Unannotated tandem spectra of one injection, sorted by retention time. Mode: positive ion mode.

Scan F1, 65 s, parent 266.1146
84.081:81 86.097:17 95.060:8 110.072:16 116.072:13 120.081:8 125.074:8 129.103:24 130.094:10 132.079:10 136.065:11 144.081:22 156.076:8 158.092:8 159.091:7 175.118:17 190.097:8 197.104:8 202.098:45 203.105:8 209.129:19 219.123:9 220.111:18 231.117:7 248.104:28 249.110:12 252.134:27 266.116:100

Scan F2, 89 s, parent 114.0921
90.944:3 114.092:100

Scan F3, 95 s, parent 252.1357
84.081:47 86.096:42 107.048:27 112.080:28 120.090:17 124.085:18 125.073:51 127.039:17 127.087:24 129.105:20 130.094:22 136.075:26 137.097:28 152.953:17 154.078:23 179.111:17 191.069:19 195.110:22 201.121:24 209.124:33 215.126:23 216.140:17 222.820:20 226.130:24 226.975:17 227.124:22 236.115:27 252.135:100

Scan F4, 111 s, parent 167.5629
81.071:26 84.960:98 98.976:88 109.068:7 110.010:14 123.086:16 125.989:86 128.022:21 128.066:6 132.958:14 133.011:13 133.103:15 137.075:20 139.006:14 139.111:24 139.982:19 142.956:13 149.041:16 149.968:18 150.051:21 150.094:13 153.950:17 156.052:64 157.016:14 158.996:28 165.062:100

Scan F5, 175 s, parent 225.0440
82.052:4 96.043:5 97.069:5 108.043:4 109.067:5 111.048:4 137.106:5 149.106:4 152.106:6 154.074:5 161.083:4 163.022:4 165.110:5 183.072:4 183.102:6 191.002:25 192.002:9 192.129:4 195.063:5 198.064:5 206.028:5 207.035:30 209.017:16 210.018:7 210.999:11 222.097:5 223.135:5 225.045:100

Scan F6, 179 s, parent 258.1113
79.054:76 82.075:52 82.978:39 98.096:52 113.058:46 120.083:51 123.080:76 130.064:42 137.023:52 141.075:44 156.085:53 165.128:42 167.081:76 175.086:53 190.063:44 193.161:96 195.056:41 200.110:41 208.109:47 213.069:100 214.027:41 216.108:76 225.100:89 227.004:43 228.108:79 242.157:57 247.044:47 258.114:72

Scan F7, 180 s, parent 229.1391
75.027:16 107.049:28 116.005:18 120.934:20 122.083:100 123.089:44 133.080:18 137.095:24 154.078:17 157.021:22 157.108:18 158.021:22 160.075:22 168.174:21 173.111:19 183.087:29 185.132:17 186.131:20 188.049:22 198.055:21 201.098:20 206.979:19 210.094:17 212.112:17 213.098:40 214.117:16 215.131:51 219.092:17

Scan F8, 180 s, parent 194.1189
76.028:20 101.056:27 103.019:9 112.073:12 119.955:26 121.016:31 133.018:20 135.047:68 136.050:23 136.111:26 137.113:22 149.138:30 150.080:27 153.097:30 177.101:18 185.074:39 194.121:100

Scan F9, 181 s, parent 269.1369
84.961:5 86.060:5 97.064:7 107.090:5 112.085:8 114.091:7 115.083:6 117.069:6 120.082:27 135.087:5 136.064:5 143.014:6 152.050:5 153.154:5 156.075:5 166.061:7 181.089:6 181.139:6 184.062:6 187.030:6 197.116:11 213.119:5 216.061:5 232.025:5 233.158:8 258.129:5 259.082:5 269.138:100

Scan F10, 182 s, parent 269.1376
84.082:10 85.027:10 95.076:10 97.976:9 110.074:9 112.081:13 120.086:12 121.064:9 123.080:9 132.083:14 137.072:8 138.099:9 140.090:9 143.089:9 161.009:9 168.084:10 171.032:9 179.112:10 193.131:14 197.141:8 223.129:9 223.995:9 226.095:14 227.126:9 252.068:11 256.084:9 258.258:9 269.135:100

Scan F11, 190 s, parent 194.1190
98.973:14 108.995:14 113.962:16 115.000:24 119.086:14 123.044:10 133.058:10 135.052:11 136.076:13 150.093:14 154.094:8 166.109:12 173.012:14 176.084:9 177.115:15 179.040:17 183.026:14 186.113:18 189.046:7 194.120:100

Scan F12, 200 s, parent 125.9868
84.086:8 84.960:100 94.051:7 102.944:7 107.058:10 108.956:7 112.026:3 113.040:6

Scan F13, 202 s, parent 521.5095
168.081:26 193.092:25 227.928:31 228.049:21 228.108:24 240.993:22 241.124:23 249.112:33 267.123:38 297.257:21 313.727:21 320.097:27 322.081:26 339.155:21 350.971:21 379.042:22 389.186:24 442.485:47 448.201:25 451.489:75 453.953:22 484.230:23 498.494:100 499.004:32 507.494:25 507.521:23 508.500:28 519.320:23

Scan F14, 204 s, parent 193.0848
87.071:7 87.976:10 98.061:19 101.058:12 132.047:25 133.963:7 135.013:7 135.044:26 136.005:13 136.092:14 141.034:14 146.027:13 150.091:17 153.936:12 157.023:8 158.063:14 164.065:12 167.041:14 169.047:23 172.078:20 174.101:13 177.131:10 181.140:12 193.086:100

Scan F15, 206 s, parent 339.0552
98.975:5 112.089:5 121.104:4 124.084:5 130.100:5 137.061:5 140.046:6 144.047:5 146.102:4 167.995:5 175.059:5 181.079:5 192.126:6 196.022:5 197.023:5 205.005:5 217.117:5 253.172:6 263.087:6 274.959:5 279.093:10 307.159:6 316.852:5 319.138:4 337.118:8 337.157:5 337.245:5 339.057:100

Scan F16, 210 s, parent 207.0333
118.998:6 133.014:9 137.009:7 151.025:11 153.003:3 160.955:5 162.971:10 163.970:2 164.985:10 169.036:4 175.979:4 176.984:3 178.965:10 179.967:2 180.980:5 188.984:3 189.024:9 191.002:100 192.003:20 192.998:8 194.994:2 196.975:9 197.974:2 198.992:3 207.034:80

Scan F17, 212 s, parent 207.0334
115.005:2 118.998:6 133.014:8 137.009:5 151.026:7 152.024:2 153.004:2 160.955:3 162.970:8 163.970:2 164.986:7 169.035:3 175.977:2 176.986:3 178.966:7 180.945:2 180.982:4 189.023:6 190.022:2 191.002:77 192.002:13 193.000:8 194.998:3 196.977:7 198.992:2 207.033:100

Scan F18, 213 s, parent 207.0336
117.019:2 119.000:6 133.015:10 137.009:2 138.012:2 145.053:3 151.025:6 162.972:8 164.985:9 165.988:4 169.035:4 171.013:2 176.986:2 178.965:6 180.981:4 191.002:91 192.003:14 192.979:4 193.001:4 194.997:2 196.976:7 198.994:2 207.033:100

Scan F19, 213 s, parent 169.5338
75.025:5 93.068:3 98.056:3 107.962:4 109.066:7 111.038:2 111.114:3 113.057:3 114.954:6 123.081:6 132.954:3 135.082:2 140.015:5 141.012:2 141.086:2 144.064:2 146.058:3 149.021:16 149.044:4 150.017:6 150.971:2 152.043:3 157.016:2 158.025:100 159.025:9 166.942:3 167.031:61 168.030:12

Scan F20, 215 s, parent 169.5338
75.026:11 77.024:4 93.036:4 105.033:4 109.065:11 113.037:5 114.953:8 121.077:4 123.080:8 123.114:3 128.150:4 130.982:5 132.955:4 140.018:16 148.002:4 148.997:8 149.021:10 150.021:11 151.023:8 158.026:54 158.078:6 159.026:4 160.025:10 167.031:100 168.029:25

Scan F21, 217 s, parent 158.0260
75.026:30 101.065:25 111.043:24 125.062:23 130.984:23 132.084:16 133.948:38 139.075:23 140.014:29 142.064:23 143.930:9 148.992:29 158.025:100

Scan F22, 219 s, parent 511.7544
110.976:3 119.085:5 124.990:8 145.101:4 149.135:4 158.997:3 161.131:6 170.997:6 175.147:5 185.011:4 187.153:4 201.009:6 209.014:3 219.018:7 233.192:3 261.031:14 271.055:6 279.041:10 280.062:9 481.087:12 482.099:5 491.238:13 491.747:7 500.246:100 500.748:35 501.247:16 501.751:4 502.736:3

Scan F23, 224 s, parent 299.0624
81.070:4 123.117:4 161.081:4 178.965:20 189.080:6 190.031:4 191.004:7 194.096:4 206.995:7 222.937:12 226.050:5 228.997:5 233.027:5 240.953:15 243.025:4 250.968:20 252.964:10 261.036:5 267.002:37 268.000:6 268.979:63 279.129:5 283.029:6 283.181:5 285.011:100 286.009:18 289.041:6 297.157:5

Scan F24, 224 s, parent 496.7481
85.028:14 98.977:11 109.102:3 120.080:5 121.104:6 123.115:4 124.997:6 126.972:4 163.150:4 170.997:6 181.085:4 185.012:4 189.008:5 207.031:3 231.019:7 249.030:12 305.020:6 317.058:4 412.205:6 412.720:4 413.221:7 451.071:9 476.236:22 476.736:7 485.241:100 485.745:52 486.243:17 487.232:8

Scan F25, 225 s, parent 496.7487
98.978:4 110.976:5 112.990:9 123.043:6 129.054:8 131.084:5 133.103:6 135.117:4 147.118:4 149.131:4 170.998:7 185.012:4 189.005:4 189.167:7 203.176:5 231.019:13 249.026:8 277.986:4 305.024:7 412.707:5 476.236:26 476.740:9 481.991:4 485.241:100 485.744:54 486.268:5 486.750:4 487.235:6

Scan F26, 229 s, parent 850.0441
227.004:5 227.924:9 228.911:6 248.916:5 257.973:4 266.055:5 266.931:6 290.934:5 297.936:7 299.934:5 301.061:5 319.933:5 362.405:6 377.221:5 385.150:4 431.940:11 450.058:4 453.845:4 495.190:6 543.966:6 547.272:5 623.750:5 675.982:20 695.989:5 808.007:100 808.999:13 846.036:5 850.052:18

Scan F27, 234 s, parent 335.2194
84.959:5 86.097:5 107.968:5 109.064:7 131.089:9 136.048:5 145.063:5 151.039:5 169.019:5 177.014:4 181.063:8 193.086:4 202.108:6 203.132:4 206.986:5 211.965:5 261.149:5 267.143:6 288.138:5 289.129:6 296.866:4 298.032:5 310.153:5 313.003:4 314.109:4 319.256:4 333.169:20 335.221:100

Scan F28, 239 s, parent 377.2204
84.957:5 111.008:6 113.039:6 127.005:5 130.047:8 135.011:6 137.057:6 203.107:5 209.081:6 209.154:6 215.118:6 218.130:10 223.087:5 244.933:5 246.164:6 281.094:6 281.139:6 292.202:6 297.039:6 299.142:6 312.910:5 317.143:6 319.229:6 326.972:5 327.172:5 333.172:7 344.222:6 377.224:100

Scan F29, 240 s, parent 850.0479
81.032:4 129.091:4 132.998:4 188.917:4 212.911:6 227.922:5 237.945:4 243.942:4 245.946:5 248.921:4 255.104:4 295.939:5 299.923:7 573.151:4 583.976:5 592.456:4 626.050:4 655.977:4 675.982:15 698.682:4 807.922:4 807.999:100 809.017:12 810.001:6 844.446:4 847.390:6 847.794:4 850.041:12

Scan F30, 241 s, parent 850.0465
99.044:7 139.006:9 163.008:6 185.952:7 198.004:6 199.101:8 226.984:6 227.925:16 245.934:8 251.166:7 266.813:8 297.934:6 299.930:11 299.982:7 319.935:12 385.332:7 473.914:7 523.945:9 563.971:12 625.312:8 633.663:7 655.953:7 675.977:16 676.985:7 808.000:100 809.006:27 846.903:6 850.057:17

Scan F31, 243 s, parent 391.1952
133.105:2 139.019:2 149.054:2 153.036:2 155.017:4 167.053:2 171.012:2 179.057:6 182.134:2 195.049:5 195.084:2 211.079:12 223.066:5 226.045:1 267.139:1 285.061:1 299.061:2 303.109:3 318.130:4 331.132:2 335.138:3 359.169:23 360.170:2 371.213:2 374.191:17 375.196:5 376.188:2 391.195:100

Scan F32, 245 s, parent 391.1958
116.987:10 119.091:32 139.060:10 149.020:16 167.052:19 175.148:11 195.047:11 196.089:10 209.011:26 211.077:20 219.135:16 223.064:32 225.043:25 226.053:14 227.024:13 231.130:11 233.002:18 241.952:11 265.076:12 287.692:17 300.060:16 303.228:11 335.135:14 374.173:13 374.209:13 389.185:18 389.224:18 391.194:100

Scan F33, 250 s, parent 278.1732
79.052:37 81.069:73 84.960:41 95.086:100 97.068:39 105.935:38 107.088:54 109.059:43 113.100:40 123.048:41 133.020:37 140.990:48 144.958:80 150.068:52 157.013:37 163.110:91 165.127:68 174.044:44 177.041:41 178.131:38 185.049:43 191.144:46 221.114:40 235.975:49 239.164:69 245.085:51 261.222:53 266.126:44

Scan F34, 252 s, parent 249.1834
80.949:6 82.948:5 85.068:4 89.063:5 92.058:6 123.080:7 124.085:8 131.073:4 156.043:7 157.020:5 171.023:4 178.063:6 188.027:2 207.105:3 209.083:5 213.014:5 219.041:7 226.982:4 231.133:4 241.028:3 245.042:4 245.110:5 249.183:100

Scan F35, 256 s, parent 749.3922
179.052:2 202.111:2 211.081:3 319.142:3 327.945:2 336.992:2 343.173:18 344.180:3 345.170:5 358.195:10 359.202:3 373.154:2 375.200:100 376.203:26 377.199:3 423.173:2 573.878:3

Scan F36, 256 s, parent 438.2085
95.052:2 101.067:3 113.963:3 140.038:2 153.022:2 178.079:2 191.177:2 196.098:3 197.080:2 203.177:2 204.975:2 209.083:3 211.131:3 216.182:3 256.118:3 269.060:2 279.063:2 295.154:2 296.880:2 335.113:2 362.036:2 370.017:2 376.211:3 397.119:3 397.182:100 398.187:26 415.196:13 430.737:2

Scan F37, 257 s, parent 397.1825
84.079:9 99.044:6 115.071:5 121.031:5 123.083:5 137.057:5 145.070:6 155.067:6 185.049:5 186.052:5 189.060:6 193.096:4 205.082:5 212.921:4 218.056:4 237.110:7 249.113:6 263.055:4 269.138:5 315.053:7 325.204:5 346.207:6 353.209:7 359.226:7 365.158:5 371.219:20 379.329:5 397.184:100

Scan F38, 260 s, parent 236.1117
97.063:10 119.018:7 130.063:5 135.042:6 141.129:5 143.029:7 145.086:6 146.098:5 147.068:10 149.041:7 152.036:10 171.038:7 179.045:12 180.048:6 186.095:6 194.932:5 205.047:6 206.985:8 207.016:7 211.066:6 213.929:5 217.061:5 221.152:5 224.028:32 224.953:7 226.949:7 233.035:6 236.110:100

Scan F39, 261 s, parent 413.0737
81.069:2 95.086:3 109.067:3 125.031:3 126.045:4 151.076:2 154.064:2 163.111:3 197.055:3 204.083:2 209.078:2 211.097:3 235.072:2 269.139:2 272.884:3 281.105:2 295.188:2 301.125:3 317.031:2 320.862:3 341.158:3 357.048:2 358.076:2 377.084:3 379.066:3 411.104:2 411.203:3 413.074:100

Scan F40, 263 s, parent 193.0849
82.067:42 97.977:37 99.988:46 125.038:38 135.046:100 135.075:23 138.054:36 143.065:25 150.939:29 155.972:14 156.067:35 163.104:44 168.980:43 170.993:35 179.060:40 184.075:26 190.030:36 191.058:34 193.081:30

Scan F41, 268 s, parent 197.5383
75.026:23 114.952:16 127.126:4 128.990:4 130.983:17 133.014:17 139.009:4 149.993:6 163.079:6 167.028:4 167.055:16 169.035:7 177.021:10 186.031:100 186.958:5 187.036:18 187.200:6 188.011:5 188.034:8 188.971:6 195.035:95 196.029:10

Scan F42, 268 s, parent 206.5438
84.959:18 91.062:7 118.998:17 125.986:15 132.033:7 137.009:6 143.999:11 147.046:6 148.089:8 155.020:8 164.947:8 171.013:11 175.082:9 176.985:7 177.006:8 180.978:6 182.978:8 186.024:22 189.021:11 191.003:100 192.070:8 192.981:9 192.999:9 194.017:23 195.037:15 196.027:18 196.977:13 203.011:8

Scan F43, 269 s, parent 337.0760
114.951:2 130.985:2 186.030:4 187.029:4 188.974:2 191.002:5 195.034:3 196.033:3 207.034:4 209.030:2 223.037:3 223.064:4 224.063:2 225.045:6 226.044:3 227.040:3 248.991:3 265.021:4 267.000:3 281.053:8 282.051:2 283.033:6 297.083:3 299.063:25 300.064:7 301.061:3 335.067:2 337.077:100

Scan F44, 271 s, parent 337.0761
75.026:2 186.032:4 187.029:5 188.972:2 191.002:3 195.035:4 196.036:3 206.985:2 207.034:5 208.034:2 209.012:2 223.065:6 224.041:3 224.067:3 225.044:7 226.046:5 227.041:4 248.990:3 265.020:5 266.998:5 281.054:10 282.055:2 283.036:5 297.085:4 299.064:27 300.066:7 301.062:4 337.076:100

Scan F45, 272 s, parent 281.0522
91.060:10 164.988:5 176.984:6 191.004:28 192.004:5 192.981:5 193.001:8 194.997:12 203.003:18 205.018:18 207.033:26 209.011:14 210.008:5 213.006:6 223.030:14 225.041:30 226.038:5 227.024:11 248.992:63 249.990:15 250.983:7 251.980:5 265.021:51 266.022:19 267.001:100 268.002:15 268.999:10 281.053:94

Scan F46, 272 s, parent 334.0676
114.953:7 130.984:7 148.996:9 186.029:27 188.971:20 191.002:38 192.003:7 195.035:34 205.006:9 206.982:10 207.033:59 208.035:13 209.013:22 210.014:6 223.065:99 224.067:27 224.992:13 225.045:100 226.044:13 227.034:14 243.006:7 265.021:8 266.999:9 281.002:7 281.052:13 283.033:11 299.063:30 300.992:7

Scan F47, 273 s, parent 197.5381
75.027:9 114.953:3 130.984:3 148.994:6 149.045:5 151.024:4 167.006:3 169.008:3 177.024:4 186.030:98 187.029:21 188.024:2 188.972:3 195.036:100 196.032:22

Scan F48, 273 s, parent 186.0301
75.027:17 84.955:6 91.052:6 98.037:7 99.012:7 111.116:6 114.956:10 115.003:11 123.079:6 130.985:16 131.989:9 133.016:16 133.978:13 137.968:8 143.938:8 148.990:6 149.022:6 151.053:6 167.006:9 167.060:10 168.980:6 173.055:7 177.031:6 186.030:100

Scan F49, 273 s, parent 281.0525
91.058:8 123.082:10 162.970:11 176.984:12 179.002:8 188.990:8 191.001:26 192.000:9 197.013:13 203.003:12 205.018:17 207.032:28 209.013:24 210.014:18 210.988:9 223.026:14 225.043:29 226.047:10 227.028:7 229.002:9 248.991:40 249.992:8 265.021:69 266.019:9 267.003:71 267.996:7 268.992:13 281.053:100

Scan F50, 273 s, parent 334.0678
75.027:7 114.953:8 130.984:10 186.030:26 188.970:8 191.000:21 192.005:8 195.037:9 196.041:7 206.982:12 207.036:21 208.037:11 209.012:9 223.037:11 223.065:100 224.066:24 225.045:74 226.041:8 227.020:7 227.037:6 241.025:10 267.000:8 281.049:18 282.054:7 283.028:6 299.063:29 301.067:6 302.973:9

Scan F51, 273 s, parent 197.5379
75.027:6 91.060:2 114.953:5 130.982:4 132.963:6 139.010:2 148.994:5 151.025:3 177.025:6 178.022:3 186.030:79 186.891:3 187.028:12 188.969:3 195.036:100 196.033:24

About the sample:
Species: Eggerthella lenta
Acquired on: maXis
Preparation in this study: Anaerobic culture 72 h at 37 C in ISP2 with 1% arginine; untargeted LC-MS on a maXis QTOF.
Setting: anaerobic, 37 C
Medium: ISP2 with 1% arginine
Method: maXis
Strain: Valencia
Time: 72 h
Title: UCSF E lenta cultures of 30 isolates
Repository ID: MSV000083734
